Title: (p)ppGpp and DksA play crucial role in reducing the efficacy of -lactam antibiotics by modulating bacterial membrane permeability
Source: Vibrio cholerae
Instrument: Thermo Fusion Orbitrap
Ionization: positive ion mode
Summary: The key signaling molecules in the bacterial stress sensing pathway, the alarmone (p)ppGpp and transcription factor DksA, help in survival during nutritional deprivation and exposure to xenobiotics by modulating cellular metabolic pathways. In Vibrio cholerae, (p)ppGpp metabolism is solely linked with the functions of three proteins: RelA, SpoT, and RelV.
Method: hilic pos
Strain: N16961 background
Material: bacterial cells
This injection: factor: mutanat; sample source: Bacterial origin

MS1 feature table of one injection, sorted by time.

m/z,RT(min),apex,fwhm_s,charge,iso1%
213.1962,20.67,1.2e4,18,-,-
269.8137,20.67,5.5e3,51,-,-
846.2924,20.67,4.6e3,16,-,-
101.0962,20.67,4.6e3,35,-,-
532.5617,20.70,5.9e3,103,-,-
306.7398,20.70,5.8e3,62,-,-
227.1948,20.70,5.1e3,27,-,-
240.2071,20.73,1.9e4,18,-,-
450.6163,20.73,7.1e3,85,-,-
474.6031,20.73,6.7e3,133,-,-
127.1231,20.73,5.9e3,82,-,-
390.6600,20.79,6.7e3,128,-,-
347.3157,20.79,5.7e3,23,-,-
290.2772,20.79,5.3e3,14,-,-
357.2403,20.79,4.9e3,16,-,-
538.1626,20.79,4.6e3,21,-,-
209.2012,20.79,4.6e3,21,-,-
130.1591,20.82,6.0e4,37,1,12
532.5324,20.82,5.7e3,51,-,-
382.6699,20.82,5.2e3,27,-,-
226.1914,20.85,3.8e4,28,-,-
394.3468,20.85,6.0e3,59,-,-
134.0635,20.85,4.9e3,69,-,-
200.1839,20.88,5.1e3,57,-,-
494.6059,20.88,4.9e3,16,-,-
185.1649,20.91,1.8e4,21,-,-
98.0714,20.91,5.6e3,21,-,-
263.2491,20.91,5.6e3,32,-,-
659.4401,20.94,6.2e3,92,-,-
212.1758,20.97,1.7e4,44,-,-
182.1903,20.97,1.3e4,12,-,-
314.7989,20.97,6.0e3,37,-,-
153.1275,20.97,5.1e3,9,-,-
286.2377,20.97,4.5e3,41,-,-
212.1183,21.00,6.3e3,23,-,-
152.8883,21.00,5.0e3,37,-,-
614.4501,21.00,4.6e3,71,-,-
217.1071,21.03,5.2e3,14,-,-
820.7390,21.03,4.9e3,21,-,-
361.9815,21.03,4.7e3,9,-,-
206.1540,21.06,7.6e3,28,-,-
197.8733,21.06,6.0e3,73,-,-
721.3932,21.06,5.8e3,131,-,-
141.9129,21.06,5.0e3,50,-,-
257.2476,21.06,4.9e3,60,-,-
268.1040,21.06,4.8e3,48,-,-
309.2466,21.09,6.2e3,50,-,-
112.0506,21.09,4.8e3,14,-,-
155.1543,21.12,6.6e3,39,-,-
680.3980,21.12,6.5e3,19,-,-
388.7315,21.12,4.9e3,110,-,-
330.9488,21.15,4.7e3,30,-,-
627.4923,21.18,5.9e3,82,-,-
631.4868,21.18,5.3e3,34,-,-
752.3330,21.18,4.9e3,50,-,-
794.7229,21.18,4.8e3,34,-,-
703.4217,21.21,6.3e3,71,-,-
584.4736,21.21,5.4e3,50,-,-
329.7646,21.21,5.4e3,121,-,-
425.6632,21.21,5.1e3,25,-,-
538.1626,21.21,5.1e3,39,-,-
737.3669,21.21,4.5e3,12,-,-
132.1020,21.24,5.6e3,50,-,-
407.6918,21.24,4.5e3,23,-,-
512.4161,21.27,6.4e3,12,-,-
192.1747,21.27,5.4e3,32,-,-
228.8130,21.27,5.3e3,23,-,-
198.1601,21.30,6.4e3,74,-,-
157.1336,21.30,4.7e3,41,-,-
796.7385,21.30,4.5e3,14,-,-
706.3536,21.32,5.9e3,50,-,-
186.1601,21.32,5.2e3,59,-,-
190.8233,21.32,4.6e3,32,-,-
710.3482,21.35,7.5e3,103,-,-
89.0599,21.35,4.5e3,34,-,-
331.7618,21.38,5.7e3,80,-,-
192.1383,21.41,1.3e4,28,-,-
232.1445,21.41,4.5e3,9,-,-
913.3396,21.41,4.5e3,12,-,-
178.1227,21.47,2.7e4,71,1,16
524.5437,21.47,5.6e3,64,-,-
770.3041,21.47,5.0e3,60,-,-
624.4364,21.47,4.9e3,67,-,-
974.1302,21.47,4.5e3,21,-,-
306.2720,21.47,4.5e3,67,-,-
968.2143,21.53,4.8e3,32,-,-
240.8663,21.56,5.4e3,27,-,-
133.0860,21.56,5.3e3,14,-,-
663.4354,21.56,5.3e3,122,-,-
871.4801,21.56,4.6e3,16,-,-
680.3979,21.59,5.7e3,51,-,-
481.6244,21.59,5.6e3,106,-,-
314.7988,21.62,5.9e3,83,-,-
649.4584,21.62,5.3e3,25,-,-
207.1591,21.62,4.8e3,9,-,-
184.1445,21.65,3.4e4,133,-,-
416.2149,21.65,6.2e3,41,-,-
342.6831,21.65,5.3e3,57,-,-
532.5327,21.65,5.2e3,20,-,-
112.0506,21.65,5.1e3,27,-,-
658.5101,21.65,4.8e3,16,-,-
169.0374,21.65,4.8e3,60,-,-
226.1802,21.65,4.8e3,12,-,-
101.1075,21.71,7.2e3,60,-,-
750.3359,21.71,6.1e3,18,-,-
351.3300,21.74,5.2e3,80,-,-
557.5543,21.74,5.0e3,28,-,-
263.2493,21.74,4.7e3,14,-,-
190.8230,21.74,4.6e3,14,-,-
583.5103,21.77,6.7e3,106,-,-
124.0870,21.77,5.7e3,34,-,-
220.9414,21.77,4.7e3,23,-,-
143.1180,21.80,5.1e4,112,1,11
512.5636,21.80,4.8e3,12,-,-
178.1339,21.83,1.0e4,21,-,-
116.0165,21.86,5.3e3,11,-,-
712.3454,21.86,5.2e3,80,-,-
888.4154,21.86,5.0e3,20,-,-
392.6579,21.86,5.0e3,23,-,-
813.7199,21.86,4.5e3,14,-,-
766.3095,21.89,5.7e3,39,-,-
159.1128,21.89,5.6e3,60,-,-
384.3474,21.92,5.9e3,18,-,-
153.1275,21.92,5.2e3,67,-,-
132.1020,21.92,4.6e3,23,-,-
243.2876,21.95,4.8e3,20,-,-
538.1624,21.98,5.0e3,21,-,-
226.1590,21.98,5.0e3,82,-,-
425.6632,21.98,4.9e3,69,-,-
567.5365,22.00,6.1e3,119,-,-
158.0965,22.00,5.8e3,188,-,-
957.1956,22.00,5.1e3,37,-,-
364.3423,22.03,5.2e3,28,-,-
702.4129,22.03,4.8e3,11,-,-
477.6295,22.03,4.5e3,11,-,-
361.9816,22.09,5.7e3,28,-,-
782.8075,22.09,4.9e3,16,-,-
964.2200,22.09,4.8e3,48,-,-
627.4922,22.15,5.2e3,46,-,-
511.1942,22.18,4.9e3,21,-,-
99.1170,22.18,4.6e3,25,-,-
128.1435,22.21,1.4e4,34,-,-
844.6346,22.27,4.8e3,21,-,-
390.7288,22.27,4.6e3,25,-,-
403.6970,22.30,5.9e3,34,-,-
400.6415,22.30,5.8e3,117,-,-
813.7196,22.30,5.1e3,19,-,-
978.1250,22.30,5.0e3,21,-,-
860.5333,22.30,4.6e3,11,-,-
936.2664,22.36,5.1e3,30,-,-
131.1180,22.36,4.6e3,28,-,-
614.4500,22.42,5.7e3,25,-,-
846.5569,22.42,5.6e3,41,-,-
849.5903,22.42,5.1e3,27,-,-
331.7618,22.42,4.6e3,41,-,-
828.6610,22.42,4.5e3,11,-,-
273.1672,22.42,4.5e3,19,-,-
760.2203,22.45,5.0e3,27,-,-
263.2493,22.45,4.6e3,14,-,-
894.4072,22.48,5.7e3,62,-,-
344.2657,22.54,4.5e3,20,-,-
306.2720,22.60,4.7e3,7,-,-
403.1107,22.62,5.4e3,121,-,-
367.7046,22.62,4.9e3,21,-,-
306.3004,22.62,4.9e3,64,-,-
680.3976,22.68,5.0e3,12,-,-
764.3486,22.68,5.0e3,11,-,-
988.1074,22.68,4.7e3,71,-,-
849.5902,22.71,4.8e3,9,-,-
300.7534,22.71,4.8e3,14,-,-
873.4776,22.71,4.5e3,34,-,-
792.7902,22.77,4.6e3,12,-,-
909.3447,22.80,6.2e3,30,-,-
